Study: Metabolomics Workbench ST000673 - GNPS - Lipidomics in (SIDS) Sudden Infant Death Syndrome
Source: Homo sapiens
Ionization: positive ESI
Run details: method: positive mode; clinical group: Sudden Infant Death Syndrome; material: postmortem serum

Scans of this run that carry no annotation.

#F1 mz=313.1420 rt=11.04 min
BEGIN PEAKS
65.041 (6),
88.115 (3),
91.056 (86),
102.131 (5),
105.025 (4),
149.023 (100),
183.101 (3),
205.088 (37),
212.136 (2),
226.184 (2),
231.063 (3),
239.070 (10),
277.210 (5),
295.238 (12),
313.144 (41)
END PEAKS

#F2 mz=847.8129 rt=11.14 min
BEGIN PEAKS
184.074 (2),
548.480 (3),
550.495 (2),
563.539 (29),
565.554 (100),
577.519 (14),
579.532 (4),
591.570 (58),
593.579 (4),
605.550 (7),
760.578 (14),
847.804 (57)
END PEAKS

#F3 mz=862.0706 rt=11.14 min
BEGIN PEAKS
184.074 (9),
561.532 (25),
562.527 (38),
563.493 (5),
563.546 (49),
564.545 (33),
575.512 (11),
577.550 (100),
579.511 (22),
579.566 (50),
579.586 (11),
588.497 (6),
588.533 (11),
588.549 (44),
591.575 (33),
604.523 (6),
605.529 (34),
844.768 (20),
844.799 (13),
844.886 (54)
END PEAKS

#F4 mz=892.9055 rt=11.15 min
BEGIN PEAKS
589.553 (10),
590.559 (34),
591.566 (62),
592.575 (87),
593.578 (100),
594.591 (14),
595.593 (16),
603.531 (2),
604.536 (8),
605.543 (13),
606.553 (10),
607.557 (11),
618.591 (2),
619.594 (4),
875.833 (27)
END PEAKS

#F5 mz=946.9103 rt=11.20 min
BEGIN PEAKS
88.113 (7),
369.347 (14),
575.506 (13),
577.514 (36),
578.525 (6),
579.518 (4),
591.533 (4),
603.536 (9),
605.546 (47),
607.561 (4),
633.576 (5),
645.580 (41),
647.595 (81),
648.584 (4),
649.593 (100),
673.609 (38),
675.617 (7),
689.646 (5),
929.843 (6)
END PEAKS

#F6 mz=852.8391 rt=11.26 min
BEGIN PEAKS
551.505 (19),
551.535 (38),
552.504 (5),
553.506 (3),
565.549 (54),
578.525 (3),
579.559 (100),
593.583 (5),
635.635 (4),
817.662 (3),
835.811 (13)
END PEAKS

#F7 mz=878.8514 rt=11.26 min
BEGIN PEAKS
565.555 (7),
577.547 (54),
578.517 (4),
579.567 (100),
591.567 (38),
593.551 (3),
593.585 (7),
605.554 (38),
861.824 (17)
END PEAKS

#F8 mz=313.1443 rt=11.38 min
BEGIN PEAKS
65.038 (2),
88.116 (7),
91.055 (88),
105.028 (4),
116.143 (2),
121.024 (2),
149.023 (100),
149.057 (2),
187.036 (4),
205.087 (20),
269.040 (15),
271.126 (2),
271.170 (2),
271.201 (4),
277.141 (4),
313.145 (53)
END PEAKS

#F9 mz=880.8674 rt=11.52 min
BEGIN PEAKS
551.505 (4),
565.548 (7),
578.523 (3),
579.567 (100),
580.533 (4),
593.583 (52),
606.551 (3),
607.598 (55),
621.612 (3),
635.633 (5),
663.659 (2),
863.839 (15)
END PEAKS

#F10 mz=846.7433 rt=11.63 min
BEGIN PEAKS
184.074 (4),
263.237 (1),
547.471 (18),
548.467 (1),
549.486 (24),
551.504 (3),
573.484 (14),
575.504 (12),
601.517 (14),
603.529 (3),
661.605 (3),
758.561 (4),
759.573 (26),
780.554 (1),
787.544 (1),
788.617 (7),
811.724 (1),
811.848 (2),
828.696 (1),
829.716 (7),
829.872 (5),
846.752 (100)
END PEAKS

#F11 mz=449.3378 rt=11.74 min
BEGIN PEAKS
59.063 (38),
88.114 (4),
89.113 (1),
102.127 (1),
345.243 (1),
348.190 (2),
348.340 (1),
362.219 (3),
366.137 (1),
366.179 (3),
366.209 (1),
368.331 (2),
369.277 (1),
389.087 (1),
389.201 (2),
389.237 (1),
407.190 (5),
414.356 (1),
431.272 (1),
432.240 (1),
432.308 (3),
449.343 (100)
END PEAKS

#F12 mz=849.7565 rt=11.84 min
BEGIN PEAKS
184.071 (7),
548.475 (4),
549.485 (34),
550.489 (57),
551.506 (30),
552.507 (48),
575.502 (43),
576.505 (100),
577.518 (9),
578.519 (19),
603.530 (11),
604.538 (22),
666.609 (8),
761.597 (2),
762.598 (41),
764.557 (2),
780.545 (5),
790.606 (3),
814.501 (2)
END PEAKS

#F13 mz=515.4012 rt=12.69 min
BEGIN PEAKS
55.021 (7),
88.113 (27),
89.007 (4),
89.117 (8),
101.109 (2),
102.128 (5),
115.021 (10),
116.142 (7),
125.104 (3),
125.115 (3),
143.016 (50),
161.029 (5),
329.212 (78),
347.225 (9),
414.269 (12),
437.211 (38),
455.220 (100)
END PEAKS

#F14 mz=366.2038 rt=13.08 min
BEGIN PEAKS
88.113 (58),
201.045 (10),
223.106 (4),
279.093 (100),
331.254 (5),
349.244 (2),
366.199 (32)
END PEAKS

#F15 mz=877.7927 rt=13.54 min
BEGIN PEAKS
184.072 (1),
575.506 (2),
576.506 (4),
577.517 (19),
578.520 (39),
579.536 (2),
580.536 (3),
603.532 (9),
604.536 (19),
860.781 (1),
877.801 (100)
END PEAKS

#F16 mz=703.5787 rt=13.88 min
BEGIN PEAKS
184.072 (34),
518.281 (2),
685.558 (1),
703.571 (100)
END PEAKS

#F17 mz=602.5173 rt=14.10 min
BEGIN PEAKS
88.113 (100),
133.086 (3),
416.257 (7),
417.257 (11),
525.222 (4)
END PEAKS

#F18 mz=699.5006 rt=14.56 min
BEGIN PEAKS
120.966 (1),
221.086 (1),
253.255 (1),
309.130 (1),
327.274 (1),
429.244 (1),
447.242 (1),
522.137 (1),
579.532 (21),
595.152 (1),
595.189 (1),
595.261 (1),
601.515 (28),
619.520 (1),
637.762 (1),
639.158 (6),
640.458 (1),
657.167 (1),
699.492 (100)
END PEAKS

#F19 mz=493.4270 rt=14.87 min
BEGIN PEAKS
102.128 (100),
103.132 (21),
364.174 (2),
420.233 (2),
476.298 (6)
END PEAKS

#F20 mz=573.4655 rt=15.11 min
BEGIN PEAKS
59.063 (17),
455.220 (2),
573.464 (100)
END PEAKS

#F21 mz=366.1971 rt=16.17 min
BEGIN PEAKS
88.113 (55),
201.045 (12),
223.107 (4),
279.093 (100),
324.187 (2),
331.252 (5),
366.199 (33)
END PEAKS

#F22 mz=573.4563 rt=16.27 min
BEGIN PEAKS
59.064 (18),
133.089 (1),
182.192 (2),
261.109 (3),
356.289 (1),
412.347 (1),
414.270 (3),
453.170 (1),
455.222 (2),
495.783 (1),
513.158 (1),
513.182 (2),
513.202 (1),
513.227 (1),
522.310 (1),
529.892 (1),
537.176 (1),
538.480 (1),
555.471 (1),
556.351 (3),
556.408 (1),
573.465 (100)
END PEAKS

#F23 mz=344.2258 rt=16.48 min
BEGIN PEAKS
88.114 (6),
98.985 (15),
133.086 (2),
152.061 (3),
153.069 (4),
174.993 (12),
215.025 (6),
228.093 (2),
233.035 (3),
250.999 (15),
251.047 (5),
327.007 (34),
327.077 (100),
327.201 (15),
344.228 (14)
END PEAKS

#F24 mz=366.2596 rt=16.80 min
BEGIN PEAKS
88.113 (62),
201.045 (10),
223.106 (5),
279.093 (100),
282.181 (3),
324.189 (3),
331.249 (7),
348.978 (2),
349.250 (3),
366.263 (25)
END PEAKS

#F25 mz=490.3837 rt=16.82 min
BEGIN PEAKS
55.058 (2),
83.085 (5),
88.114 (8),
100.113 (63),
102.127 (1),
149.020 (1),
165.091 (2),
306.168 (2),
391.281 (6),
395.238 (1),
430.201 (2),
431.184 (3),
455.268 (4),
455.337 (6),
472.364 (2),
473.145 (2),
473.249 (3),
473.296 (2),
473.326 (2),
473.335 (2),
473.349 (3),
490.385 (100)
END PEAKS

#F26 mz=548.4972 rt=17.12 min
BEGIN PEAKS
88.113 (4),
102.128 (2),
107.049 (16),
149.059 (42),
163.110 (5),
167.069 (22),
205.123 (3),
219.173 (3),
419.351 (92),
475.414 (100),
531.476 (14),
548.503 (94)
END PEAKS

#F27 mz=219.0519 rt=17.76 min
BEGIN PEAKS
54.988 (5),
98.976 (100),
132.139 (2),
158.996 (30),
159.032 (23),
200.926 (4),
203.142 (4),
219.054 (6)
END PEAKS

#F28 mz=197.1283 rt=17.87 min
BEGIN PEAKS
55.058 (6),
56.967 (3),
69.077 (2),
74.034 (5),
88.117 (12),
91.057 (3),
95.059 (6),
109.103 (4),
113.035 (49),
141.088 (40),
155.040 (7),
155.082 (45),
155.097 (9),
155.114 (21),
155.973 (3),
161.128 (2),
167.082 (7),
179.095 (9),
180.068 (5),
197.127 (100)
END PEAKS

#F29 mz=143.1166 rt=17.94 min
BEGIN PEAKS
59.064 (47),
60.048 (10),
60.084 (1),
84.082 (31),
101.035 (2),
101.070 (1),
101.108 (63),
102.092 (26),
143.118 (100)
END PEAKS

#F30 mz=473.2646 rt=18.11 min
BEGIN PEAKS
59.063 (16),
84.084 (2),
88.109 (1),
306.912 (2),
308.891 (2),
340.950 (2),
353.036 (11),
376.822 (5),
412.825 (5),
456.228 (6),
473.261 (100)
END PEAKS

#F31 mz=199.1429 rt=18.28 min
BEGIN PEAKS
54.988 (6),
56.968 (5),
57.937 (4),
71.953 (2),
85.940 (3),
97.994 (6),
98.976 (100),
113.987 (7),
115.051 (3),
115.084 (3),
116.950 (8),
140.001 (28),
155.116 (3),
157.097 (10),
157.136 (3),
157.974 (35),
158.011 (40),
180.977 (14),
181.026 (10),
181.121 (4),
182.118 (4),
199.143 (44)
END PEAKS
